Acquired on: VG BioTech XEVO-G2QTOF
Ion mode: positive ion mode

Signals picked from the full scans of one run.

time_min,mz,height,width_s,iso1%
9.78,141.984,4.0e2,1,-
9.78,224.161,3.5e2,3,-
9.78,90.508,4.7e2,1,-
9.79,354.407,2.9e2,1,-
9.80,186.978,3.4e2,2,-
9.80,186.982,3.2e2,3,-
9.81,454.296,5.5e2,1,41
9.81,223.989,3.2e2,1,-
9.82,497.338,3.0e2,1,-
9.83,139.990,3.2e2,1,-
9.83,497.351,3.3e2,1,-
9.84,255.230,3.0e2,1,-
9.85,255.236,3.3e2,1,-
9.85,186.987,2.9e2,1,-
9.86,112.518,3.4e2,5,-
9.86,139.987,6.5e2,5,-
9.87,255.225,3.3e2,3,-
9.89,110.022,3.1e2,2,-
9.89,522.358,5.7e2,2,-
9.89,224.168,2.9e2,3,-
9.90,90.507,4.0e2,3,-
9.90,279.233,3.0e2,1,-
9.90,139.990,3.9e2,1,-
9.91,186.980,3.7e2,5,-
9.92,113.016,3.7e2,2,-
9.93,223.988,2.8e2,2,-
9.94,255.234,3.6e2,1,-
9.94,224.162,3.3e2,1,-
9.95,131.533,2.8e2,2,-
9.96,186.985,3.6e2,1,-
9.96,147.930,2.9e2,1,-
9.96,224.165,5.6e2,1,-
9.96,112.518,3.4e2,2,-
9.96,139.987,6.7e2,6,-
9.98,90.509,4.6e2,1,-
9.99,186.982,2.9e2,2,-
10.00,186.979,3.0e2,1,-
10.01,110.019,2.9e2,1,-
10.01,224.166,3.3e2,1,20
10.02,112.519,3.3e2,3,-
10.03,111.521,6.8e2,10,-
10.04,91.504,3.0e2,1,-
10.05,139.988,7.5e2,5,-
10.06,131.533,3.0e2,3,-
10.06,255.235,3.1e2,1,-
10.06,90.505,6.6e2,4,-
10.07,112.518,4.8e2,1,-
10.07,142.122,2.9e2,3,-
10.08,224.163,4.7e2,1,-
10.09,522.358,3.0e2,1,40
10.12,113.015,4.5e2,1,-
10.12,141.983,3.3e2,2,-
10.12,113.020,3.0e2,1,-
10.12,149.021,7.0e2,1,-
10.15,140.992,3.3e2,1,-
10.16,186.980,3.1e2,1,-
10.16,91.504,3.4e2,1,-
10.17,283.268,4.4e2,1,-
10.17,131.533,3.5e2,1,-
10.17,90.505,6.7e2,4,-
10.18,156.990,3.6e2,2,-
10.18,140.994,2.8e2,0,-
10.19,224.163,4.3e2,1,-
10.19,186.981,3.7e2,1,-
10.19,91.502,3.1e2,1,-
10.21,112.518,3.7e2,2,-
10.21,111.523,5.2e2,1,-
10.21,224.164,4.8e2,2,-
10.22,112.520,3.4e2,1,-
10.22,186.983,3.6e2,1,-
10.22,113.016,3.8e2,4,-
10.22,283.263,5.5e2,5,-
10.23,90.504,5.7e2,1,-
10.23,141.982,3.3e2,1,-
10.25,131.534,3.4e2,1,-
10.25,141.984,3.2e2,1,-
10.25,184.991,3.9e2,1,-
10.26,186.980,3.0e2,3,-
10.27,131.533,3.6e2,1,-
10.28,224.161,3.1e2,1,-
10.29,142.125,3.2e2,1,-
10.30,224.165,5.1e2,4,18
10.30,283.261,6.7e2,2,-
10.31,113.016,3.9e2,2,-
10.31,141.983,3.6e2,3,-
10.31,186.978,2.9e2,1,-
10.31,111.521,6.0e2,3,-
10.31,91.503,4.2e2,0,-
10.33,141.982,2.9e2,1,-
10.34,186.981,4.5e2,2,-
10.34,184.983,7.5e2,1,-
10.34,182.961,3.1e2,2,-
10.35,223.987,3.9e2,3,-
10.35,224.166,5.6e2,1,-
10.35,112.519,4.1e2,1,-
10.35,223.991,3.8e2,1,-
10.35,131.532,3.0e2,2,-
10.35,91.500,3.2e2,0,-
10.36,284.914,2.9e2,0,-
10.37,224.163,3.0e2,1,-
10.37,283.273,3.2e2,2,-
10.38,186.983,3.0e2,2,-
10.41,224.164,4.1e2,3,-
10.41,130.050,2.9e2,2,-
10.42,223.988,4.4e2,3,-
10.42,112.519,3.4e2,3,-
10.42,283.257,4.6e2,3,-
10.42,91.504,3.5e2,1,-
10.44,163.038,3.0e2,2,-
10.44,131.536,3.0e2,1,-
10.45,283.261,6.5e2,1,19
10.45,223.988,3.8e2,1,-
10.45,173.134,4.1e2,2,-
10.45,255.214,3.8e2,1,-
10.46,301.214,4.2e2,1,-
10.46,112.517,3.3e2,0,-
10.46,283.264,6.4e2,2,-
10.47,255.209,4.3e2,1,-
10.47,173.130,4.7e2,3,-
10.48,255.211,4.5e2,1,-
10.48,90.509,3.6e2,2,-
10.48,90.502,3.6e2,1,-
10.48,173.135,4.7e2,1,-
10.49,186.980,3.3e2,2,-
10.49,223.986,3.3e2,2,-
10.50,223.993,3.3e2,0,-
10.51,283.264,5.1e2,1,-
10.51,173.135,2.9e2,1,-
10.52,90.505,7.1e2,4,-
10.52,140.995,3.2e2,1,-
10.53,113.017,3.2e2,2,-
10.53,182.961,3.2e2,3,-
10.54,283.262,7.1e2,5,-
10.54,163.039,3.5e2,1,-
10.55,112.518,3.7e2,3,-
10.56,223.991,4.2e2,1,-
10.57,223.986,4.3e2,1,-
10.57,186.983,3.8e2,1,-
10.58,141.983,3.0e2,4,-
10.59,90.508,3.1e2,1,-
10.59,163.038,3.3e2,0,-
10.60,223.988,4.7e2,3,-
10.60,186.982,4.0e2,1,-
10.61,141.981,3.1e2,0,-
10.61,224.165,2.8e2,1,-
10.62,186.980,3.4e2,3,-
10.63,224.163,3.8e2,1,-
10.64,184.983,7.6e2,2,-
10.64,224.167,3.2e2,1,-
10.65,186.983,3.5e2,1,-
10.66,224.163,4.0e2,2,17
10.66,141.983,3.5e2,1,-
10.66,284.913,3.0e2,2,16
10.67,283.261,4.7e2,2,-
10.68,267.264,3.2e2,1,-
10.68,224.165,5.0e2,1,-
10.68,186.981,3.7e2,3,-
10.69,283.266,5.2e2,1,-
10.70,140.996,3.4e2,1,-
10.70,284.911,3.7e2,2,-
10.71,223.988,3.9e2,2,-
10.71,113.017,3.8e2,1,-
10.71,267.269,3.2e2,1,-
10.72,90.502,4.3e2,1,-
10.73,284.913,3.6e2,1,-
10.74,140.996,3.8e2,1,-
10.74,224.164,5.5e2,3,-
10.74,186.983,4.4e2,1,-
10.74,91.503,3.8e2,4,-
10.74,140.992,3.2e2,1,-
10.75,284.910,3.1e2,1,-
10.75,131.533,3.4e2,3,-
10.75,141.983,3.5e2,2,-
10.76,112.518,4.8e2,3,-
10.76,142.125,3.0e2,1,-
10.77,224.163,6.1e2,1,-
10.77,267.269,4.1e2,2,-
10.78,255.233,3.2e2,1,29
10.78,184.989,3.5e2,1,-
10.79,283.262,6.8e2,4,-
10.81,607.263,4.0e2,1,-
10.85,263.237,4.0e2,0,-
10.85,284.266,3.5e2,1,-
10.85,149.929,4.3e2,1,-
10.85,227.200,3.4e2,2,-
10.85,153.128,3.8e2,1,-
10.85,363.311,3.4e2,2,-
10.85,111.521,3.0e2,1,-
10.86,171.150,3.3e2,1,-
10.86,112.018,6.3e2,4,-
10.86,255.232,5.4e2,1,14
10.86,142.127,2.9e2,2,-
10.86,571.599,3.4e2,1,-
10.87,284.265,5.4e2,1,24
10.87,299.260,3.8e2,1,-
10.87,570.597,7.2e2,2,-
10.87,526.437,4.2e2,1,-
10.87,570.459,3.6e2,2,46
10.87,381.080,3.3e2,2,-
10.87,614.483,2.9e2,1,-
10.87,223.988,3.5e2,2,-
10.87,547.357,2.9e2,1,-
10.87,635.410,2.8e2,1,-
10.87,459.308,3.0e2,1,-
10.88,255.234,4.9e2,1,-
10.88,280.267,5.9e2,1,-
10.88,284.270,5.6e2,2,-
10.88,279.234,4.0e2,1,-
10.88,635.422,3.2e2,1,-
10.88,445.120,3.2e2,1,-
10.88,482.395,2.8e2,1,-
10.88,503.339,4.5e2,1,-
10.89,526.430,5.7e2,2,39
10.89,265.254,4.7e2,1,-
10.89,144.982,4.0e2,1,-
10.89,223.991,4.0e2,5,-
10.89,723.466,3.2e2,0,-
10.90,421.351,7.1e2,3,-
10.90,377.320,7.3e2,1,-
10.90,297.244,5.8e2,5,-
10.90,327.252,5.4e2,1,-
10.90,280.265,7.4e2,4,-
10.90,265.254,3.7e2,2,-
10.90,509.407,3.1e2,4,-
10.90,338.341,3.0e2,1,-
10.90,227.203,3.0e2,4,-
10.90,299.257,2.9e2,2,-
10.90,255.231,5.6e2,4,-
10.90,333.301,4.4e2,3,-
10.90,465.385,3.7e2,3,-
10.91,422.385,3.7e2,4,-
10.91,378.333,3.5e2,2,-
10.93,421.357,7.7e2,2,-
10.93,279.232,7.3e2,6,-
10.93,635.405,5.1e2,3,-
10.93,263.238,4.8e2,3,-
10.93,614.482,4.6e2,2,-
10.93,591.391,4.4e2,3,37
10.93,526.424,3.8e2,3,-
10.93,371.259,2.8e2,2,-
10.93,635.418,5.8e2,2,-
10.93,110.020,4.8e2,4,-
10.93,371.251,3.8e2,3,-
10.93,679.444,3.5e2,2,-
10.93,249.259,6.9e2,5,-
10.93,503.335,6.6e2,5,22
10.93,201.151,3.4e2,2,-
10.93,383.257,2.9e2,1,-
10.94,352.331,5.7e2,1,-
10.94,354.404,3.1e2,3,-
10.94,201.147,3.0e2,2,-
10.94,599.413,6.8e2,2,30
10.94,438.378,4.7e2,4,-
10.94,615.405,4.0e2,3,-
10.94,421.343,3.4e2,1,-
10.94,614.495,3.0e2,1,-
10.94,459.310,6.4e2,4,-
10.94,333.293,4.0e2,1,-
10.94,658.514,3.7e2,3,-
10.94,338.339,3.0e2,1,-
10.94,617.417,5.4e2,2,-
10.94,293.211,3.0e2,1,-
10.94,317.210,6.0e2,1,21
10.94,465.381,3.4e2,1,-
10.94,382.257,3.2e2,1,-
10.94,167.106,2.9e2,2,-
10.94,614.482,4.6e2,3,-
10.94,226.179,3.7e2,1,-
10.95,438.384,4.5e2,1,-
10.95,373.259,3.6e2,3,-
10.95,268.083,3.1e2,1,-
10.95,236.144,2.9e2,1,-
10.95,591.392,5.1e2,2,-
10.95,354.409,3.5e2,4,-
10.95,235.137,3.2e2,1,-
10.95,679.452,3.2e2,1,28
10.95,314.268,2.8e2,1,-
10.95,616.414,4.6e2,1,-
10.95,600.412,3.6e2,1,-
10.95,411.210,3.0e2,1,-
10.95,526.432,6.8e2,1,-
10.95,635.414,4.7e2,1,-
10.95,633.410,4.5e2,1,-
10.95,547.352,4.5e2,2,-
10.96,240.160,3.7e2,3,-
10.96,282.251,3.1e2,2,-
10.96,333.307,2.9e2,1,-
10.96,466.400,3.7e2,2,-
10.96,265.252,3.3e2,2,-
10.96,415.282,6.1e2,7,37
10.96,679.441,3.6e2,1,-
10.96,381.249,3.1e2,2,-
10.96,658.502,2.9e2,1,-
10.96,226.178,3.8e2,1,-
10.96,128.109,3.4e2,1,-
10.96,300.288,3.0e2,1,-
10.96,109.102,3.2e2,2,-
10.97,333.295,5.0e2,1,-
10.97,153.127,4.6e2,2,-
10.97,633.420,4.6e2,1,-
10.97,282.280,4.3e2,1,-
10.97,391.286,3.9e2,4,-
10.97,482.407,7.2e2,2,-
10.97,570.458,4.4e2,1,-
10.97,195.123,2.9e2,1,-
10.97,547.361,7.0e2,6,-
10.97,598.629,5.4e2,1,50
10.97,438.373,4.8e2,1,-
10.97,526.432,5.5e2,1,37
10.97,438.383,4.5e2,2,-
10.97,465.374,3.3e2,3,-
10.97,549.169,3.0e2,1,-
10.97,153.138,2.9e2,3,-
10.97,104.109,3.8e2,2,-
10.97,136.021,3.0e2,4,-
10.98,181.122,6.9e2,2,-
10.98,421.357,4.3e2,1,-
10.98,422.387,4.4e2,2,-
10.98,225.165,4.2e2,1,-
10.98,241.216,3.0e2,1,-
10.98,255.235,4.8e2,3,-
10.98,482.398,4.4e2,1,-
10.98,503.344,4.4e2,1,-
10.98,459.323,3.3e2,1,-
10.98,415.277,4.3e2,1,-
10.99,465.380,3.5e2,1,-
10.99,207.159,2.8e2,2,-
10.99,626.662,7.3e2,1,-
10.99,654.328,6.3e2,1,-
10.99,722.370,4.3e2,0,-
10.99,639.327,3.7e2,0,-
10.99,179.067,3.6e2,1,-
10.99,466.407,3.5e2,2,-
10.99,333.301,4.7e2,1,-
10.99,128.110,3.4e2,1,-
10.99,591.382,3.0e2,0,40
11.00,721.400,4.5e2,1,-
11.00,187.129,3.1e2,1,-
11.00,722.386,5.6e2,1,-
11.00,181.122,5.2e2,1,-
11.00,249.258,3.4e2,1,-
11.00,655.343,2.8e2,1,-
11.00,627.666,3.3e2,1,-
11.00,235.181,3.2e2,2,-
11.00,151.099,3.1e2,2,-
11.00,421.350,4.5e2,2,21
11.00,110.019,3.1e2,1,-
11.00,171.152,7.2e2,1,-
11.00,225.174,3.9e2,1,-
11.01,377.332,5.1e2,2,-
11.01,626.673,3.8e2,1,-
11.01,482.404,3.9e2,2,-
11.01,268.083,3.7e2,4,-
11.01,255.230,5.6e2,1,-
11.01,240.158,3.5e2,1,-
11.01,752.229,3.4e2,1,-
11.01,731.146,6.0e2,1,-
11.01,635.426,3.1e2,2,-
11.01,251.183,3.1e2,1,-
11.02,710.208,7.1e2,2,-
11.02,731.123,5.6e2,1,-
11.02,731.135,7.4e2,2,-
11.02,763.235,6.2e2,1,24
11.02,356.362,3.4e2,1,-
11.02,279.157,3.3e2,1,-
11.02,777.231,6.1e2,1,-
11.02,251.191,3.9e2,1,-
11.02,340.285,3.5e2,2,-
11.02,711.213,2.8e2,1,-
11.02,794.235,7.2e2,1,-
11.02,245.116,4.7e2,1,-
11.02,547.354,3.8e2,1,-
11.03,171.139,6.7e2,1,-
11.03,693.169,5.2e2,1,-
11.03,635.405,3.2e2,1,-
11.03,778.235,3.1e2,1,-
11.03,240.161,5.2e2,1,-
11.03,591.382,3.4e2,1,-
11.03,738.240,3.3e2,2,-
11.03,763.244,3.1e2,1,-
11.03,441.274,2.9e2,1,-
11.03,356.351,4.6e2,2,-
11.03,391.287,3.9e2,1,-
11.03,777.246,7.5e2,1,-
11.03,421.346,3.6e2,1,-
11.04,441.256,7.3e2,1,-
11.04,240.156,5.3e2,1,-
11.04,149.022,7.0e2,2,-
11.04,171.136,4.6e2,2,-
11.04,710.214,4.1e2,1,-
11.04,282.242,3.7e2,1,-
11.04,284.268,4.9e2,1,-
11.04,297.243,3.8e2,5,-
11.04,611.316,3.1e2,1,-
11.04,315.254,4.3e2,3,-
11.04,421.358,3.3e2,1,-
11.04,420.328,3.1e2,1,-
11.05,438.381,3.5e2,1,-
11.05,251.183,4.5e2,1,-
11.05,526.432,3.9e2,1,-
